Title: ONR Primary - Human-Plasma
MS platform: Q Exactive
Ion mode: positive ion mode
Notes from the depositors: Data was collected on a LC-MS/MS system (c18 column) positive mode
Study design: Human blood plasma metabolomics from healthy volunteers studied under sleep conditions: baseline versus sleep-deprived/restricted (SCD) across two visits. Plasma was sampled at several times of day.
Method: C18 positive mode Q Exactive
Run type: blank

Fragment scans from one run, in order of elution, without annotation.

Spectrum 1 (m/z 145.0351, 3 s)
mass,rel. int.
84.9598,11.9
97.0076,10.9
102.9699,2.5
121.9660,8.2
122.0191,100.0

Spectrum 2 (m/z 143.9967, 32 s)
mass,rel. int.
78.9971,4.8
84.9598,100.0
97.0076,30.5
102.0130,4.1
102.9702,21.4
120.0236,64.0
120.9807,10.2
121.9660,6.0
122.0192,75.0

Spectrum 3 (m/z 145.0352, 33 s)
mass,rel. int.
78.9973,2.1
84.9598,11.3
97.0076,11.6
102.9700,3.2
104.0083,2.1
121.9662,6.7
122.0192,100.0

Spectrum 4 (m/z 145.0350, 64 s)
mass,rel. int.
62.9294,2.3
84.9597,14.0
97.0074,10.0
102.9701,3.2
104.0086,2.1
121.9662,7.2
122.0191,100.0

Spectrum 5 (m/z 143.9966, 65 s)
mass,rel. int.
78.9972,4.8
84.9597,100.0
97.0076,25.4
102.0128,3.9
102.9702,25.8
120.0235,57.1
120.9809,10.8
121.0270,2.5
121.9662,7.0
122.0191,67.4

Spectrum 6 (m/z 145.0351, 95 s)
mass,rel. int.
78.9971,2.2
84.9597,11.0
97.0075,13.0
102.9701,3.3
121.9658,6.6
122.0191,100.0

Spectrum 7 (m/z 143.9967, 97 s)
mass,rel. int.
78.9971,4.0
84.9597,100.0
97.0075,25.1
102.0128,4.8
102.9701,25.5
120.0235,58.3
120.9808,12.3
121.0268,2.0
121.9662,8.9
122.0191,66.9

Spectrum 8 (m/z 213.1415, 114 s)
mass,rel. int.
84.9597,3.7
88.0758,5.8
90.9031,5.9
129.0480,8.4
131.9300,39.8
145.0427,16.1
149.9403,100.0
172.9547,4.8
172.9998,3.3
213.1418,37.9

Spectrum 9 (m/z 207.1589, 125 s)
mass,rel. int.
84.9597,100.0
102.9701,19.2
115.9639,3.4
120.9807,10.9
125.9861,10.8
143.9967,35.0
149.0591,8.0
149.0959,4.0
162.0066,3.6
165.0545,2.2

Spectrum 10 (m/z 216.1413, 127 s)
mass,rel. int.
92.0525,18.5
121.0287,2.5
133.9264,13.6
151.9376,38.1
157.0257,1.7
169.9481,2.0
174.9533,1.8
176.1458,14.0
198.1849,1.6
216.1413,100.0

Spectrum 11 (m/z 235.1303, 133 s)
mass,rel. int.
129.8841,5.8
170.9424,6.3
235.1304,100.0

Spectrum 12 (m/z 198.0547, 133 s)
mass,rel. int.
72.9372,11.8
74.9377,16.3
91.0542,8.9
113.9635,30.1
114.9657,9.3
115.9642,100.0
131.9741,14.1
132.9765,6.2
133.9739,37.4
198.0547,29.9

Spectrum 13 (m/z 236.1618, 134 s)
mass,rel. int.
72.9866,6.2
79.8818,5.3
90.9768,5.9
151.0749,51.4
159.1021,6.8
172.9893,13.2
197.9965,6.4
236.1617,100.0

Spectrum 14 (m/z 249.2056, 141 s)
mass,rel. int.
79.0541,67.5
95.0488,83.9
109.0645,100.0
121.8817,74.7
137.0974,89.1
191.8578,86.5
231.1745,99.6

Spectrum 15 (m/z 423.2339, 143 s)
mass,rel. int.
86.9880,7.8
195.0993,13.8
248.0466,6.4
251.1239,14.0
282.0342,7.0
384.8064,7.4
423.2343,100.0

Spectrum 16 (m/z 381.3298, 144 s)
mass,rel. int.
64.0280,4.4
129.0478,28.2
129.1703,3.7
145.0426,28.7
258.2171,4.0
347.2892,5.4
361.7297,4.7
363.3180,6.2
381.3293,100.0

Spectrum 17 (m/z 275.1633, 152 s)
mass,rel. int.
57.0704,21.0
71.0859,11.2
88.0754,13.2
106.0863,14.7
123.1170,10.9
235.1691,12.4
256.2623,14.5
275.1636,100.0

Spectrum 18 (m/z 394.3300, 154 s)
mass,rel. int.
54.9530,2.2
78.8738,2.7
101.8725,2.6
185.9561,2.8
297.0194,3.8
394.3291,100.0

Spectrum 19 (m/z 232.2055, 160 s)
mass,rel. int.
104.8647,2.3
135.1161,2.3
150.9354,4.1
168.9460,9.2
232.2057,100.0

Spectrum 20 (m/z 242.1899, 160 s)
mass,rel. int.
241.1706,15.2
242.1903,100.0
242.2460,22.2
242.2845,4.9

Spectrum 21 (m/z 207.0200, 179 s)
mass,rel. int.
62.0180,2.9
62.9773,2.4
77.8858,2.7
87.1208,2.9
115.9640,100.0
133.9743,45.5
142.9750,3.9
144.1835,2.8
177.0472,4.5
184.0009,16.1

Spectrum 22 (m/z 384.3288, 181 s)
mass,rel. int.
67.3755,1.4
92.0526,10.8
120.7646,2.0
154.3433,1.7
157.7766,2.2
285.2538,2.2
384.3289,100.0

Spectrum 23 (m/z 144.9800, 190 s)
mass,rel. int.
62.9294,22.1
103.9556,11.4
120.9648,3.3
121.9661,100.0
144.9819,3.2

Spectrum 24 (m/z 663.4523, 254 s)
mass,rel. int.
57.0703,44.8
327.0774,57.4
383.1403,73.2
384.1436,7.4
439.2028,77.1
495.2654,100.0
496.2689,12.2
551.3278,44.7
552.3317,7.9
607.3900,19.3

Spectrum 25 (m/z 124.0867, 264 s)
mass,rel. int.
83.0604,3.3
124.0868,100.0

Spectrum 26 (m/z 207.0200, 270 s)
mass,rel. int.
115.9640,100.0
116.9717,5.0
133.9746,38.2
156.9909,4.2
165.9910,4.9
184.0012,10.3

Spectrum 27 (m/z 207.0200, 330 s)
mass,rel. int.
115.9640,100.0
116.9719,3.6
133.9745,35.8
156.9904,3.9
165.9911,6.1
184.0015,11.3

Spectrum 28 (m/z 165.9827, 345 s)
mass,rel. int.
83.9298,9.6
102.9481,13.0
102.9561,5.9
115.9642,7.5
116.9722,6.8
119.9508,6.4
124.0868,59.2
125.9640,12.6
142.9668,100.0
149.0709,21.5

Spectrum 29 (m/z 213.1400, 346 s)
mass,rel. int.
90.9031,11.4
129.0479,11.8
131.9296,36.5
145.0426,20.8
149.9403,100.0
167.9509,6.4
172.9562,6.2
195.1308,9.5
197.1100,6.2
213.1416,48.2

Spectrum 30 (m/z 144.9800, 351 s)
mass,rel. int.
62.9294,23.8
103.9554,15.7
121.9660,100.0
144.9819,2.4

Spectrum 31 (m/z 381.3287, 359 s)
mass,rel. int.
54.9375,2.4
75.9635,2.5
129.0477,23.8
145.0428,23.4
363.3190,5.6
381.3290,100.0

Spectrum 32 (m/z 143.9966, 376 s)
mass,rel. int.
62.9294,14.9
79.0180,19.1
84.9597,31.3
88.0231,13.1
97.0075,16.3
102.9702,7.3
120.0235,22.6
120.9649,15.2
121.9661,85.6
122.0191,100.0

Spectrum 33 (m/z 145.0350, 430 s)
mass,rel. int.
62.9294,2.3
84.9597,11.1
97.0075,11.1
102.9701,2.8
104.0088,2.3
121.9660,10.0
122.0191,100.0

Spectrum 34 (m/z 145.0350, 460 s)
mass,rel. int.
78.9971,2.3
84.9597,13.5
97.0075,11.3
102.9700,3.2
104.0087,2.3
121.9660,8.4
122.0191,100.0
145.0354,2.3

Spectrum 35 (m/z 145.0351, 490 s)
mass,rel. int.
62.9294,2.3
78.9972,2.1
84.9597,13.1
97.0075,11.1
102.9701,3.3
121.9662,9.0
122.0191,100.0

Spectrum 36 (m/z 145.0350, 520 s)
mass,rel. int.
62.9292,2.3
84.9597,12.6
97.0076,11.2
102.9701,2.4
104.0086,2.3
121.9662,8.0
122.0191,100.0
123.0222,2.4

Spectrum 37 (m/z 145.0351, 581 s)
mass,rel. int.
84.9599,14.0
97.0076,10.4
102.9703,3.8
120.9803,2.3
121.9662,8.1
122.0191,100.0

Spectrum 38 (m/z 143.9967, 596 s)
mass,rel. int.
62.9293,7.7
78.9972,4.8
84.9597,68.7
97.0076,27.9
102.0129,4.5
102.9702,15.1
120.0235,55.9
120.9805,10.1
121.9661,33.8
122.0191,100.0

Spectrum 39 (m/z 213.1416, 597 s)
mass,rel. int.
88.0756,5.0
90.9032,12.1
129.0480,5.0
131.9296,39.6
145.0428,14.1
149.9404,100.0
167.9504,4.4
172.9561,4.4
173.0007,4.6
213.1418,30.6

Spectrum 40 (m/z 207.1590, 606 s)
mass,rel. int.
84.9597,100.0
102.9702,23.9
115.9640,5.6
120.9810,9.1
125.9860,14.1
133.9745,2.5
143.9967,38.5
149.0595,5.4
162.0076,2.8

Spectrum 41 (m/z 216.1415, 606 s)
mass,rel. int.
80.9478,5.2
92.0524,14.8
92.9001,6.7
121.0281,4.7
133.9271,32.1
151.9374,100.0
157.0259,5.6
169.9480,5.8
176.1460,12.0
216.1415,60.5

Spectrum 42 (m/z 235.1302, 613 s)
mass,rel. int.
54.9028,5.3
155.8984,8.3
159.1832,6.3
235.1304,100.0

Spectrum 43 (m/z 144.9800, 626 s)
mass,rel. int.
62.9294,21.6
103.9555,10.7
121.9661,100.0
122.0190,2.4
144.9821,3.4

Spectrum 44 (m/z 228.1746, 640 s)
mass,rel. int.
106.0213,2.8
130.1315,3.2
228.1747,100.0

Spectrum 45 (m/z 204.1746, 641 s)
mass,rel. int.
72.9374,9.5
90.9476,3.7
113.9637,100.0
131.9742,49.3
154.9903,9.0
204.1749,13.7

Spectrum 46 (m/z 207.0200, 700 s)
mass,rel. int.
115.9640,100.0
133.9745,42.0
156.9906,2.1
165.9912,5.1
184.0012,13.5

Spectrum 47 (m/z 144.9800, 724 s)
mass,rel. int.
62.9294,19.1
103.9555,11.1
120.9648,8.7
121.9661,100.0
122.9635,4.4
144.9821,2.0

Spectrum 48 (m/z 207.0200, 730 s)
mass,rel. int.
115.9639,100.0
116.9726,5.5
133.9745,41.0
156.9906,4.1
165.9909,6.4
184.0015,10.4

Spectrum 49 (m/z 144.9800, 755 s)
mass,rel. int.
62.9295,20.7
103.9554,10.3
120.9648,7.0
121.9661,100.0
122.9639,2.6

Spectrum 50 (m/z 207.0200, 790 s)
mass,rel. int.
115.9640,100.0
116.9720,5.5
133.9745,36.8
156.9906,3.5
165.9912,3.6
184.0015,10.6

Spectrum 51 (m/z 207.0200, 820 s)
mass,rel. int.
115.9640,100.0
116.9716,5.5
133.9745,37.8
156.9907,2.2
165.9907,5.9
184.0018,10.2

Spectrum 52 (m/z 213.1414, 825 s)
mass,rel. int.
90.9032,11.8
129.0479,13.1
131.0268,3.5
131.9298,35.6
145.0428,19.3
149.9402,100.0
167.9508,8.8
172.9562,7.9
195.1311,14.7
213.1415,52.0

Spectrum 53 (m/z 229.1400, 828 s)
mass,rel. int.
90.9764,3.1
148.0868,4.0
153.1384,6.0
211.1259,100.0
212.1282,6.3
229.1361,21.0

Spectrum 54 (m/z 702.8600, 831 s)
mass,rel. int.
90.9767,55.1
158.9641,51.1
226.9512,100.0
294.9374,3.4
322.6985,3.3
362.9263,7.2
381.7264,3.7
408.2811,3.6
434.6642,3.5
623.8481,3.8

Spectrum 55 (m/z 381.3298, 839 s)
mass,rel. int.
57.0575,2.7
129.0478,21.3
131.0268,3.2
145.0432,25.1
182.0829,3.4
235.8816,3.5
363.3215,3.8
381.3293,100.0

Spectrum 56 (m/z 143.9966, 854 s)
mass,rel. int.
62.9294,17.5
79.0180,21.0
84.9598,33.0
88.0232,16.1
97.0075,13.5
103.9557,8.2
120.0235,17.4
120.9648,16.3
121.9660,100.0
122.0191,74.1

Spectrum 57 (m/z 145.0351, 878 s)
mass,rel. int.
62.9294,5.1
84.9597,5.6
97.0075,10.7
103.9554,2.3
121.9660,23.8
122.0191,100.0

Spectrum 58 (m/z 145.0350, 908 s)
mass,rel. int.
84.9597,13.5
97.0075,11.8
102.9701,3.0
121.9660,8.8
122.0191,100.0

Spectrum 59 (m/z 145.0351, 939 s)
mass,rel. int.
84.9598,14.9
97.0075,11.2
102.9703,3.3
121.9662,7.6
122.0192,100.0
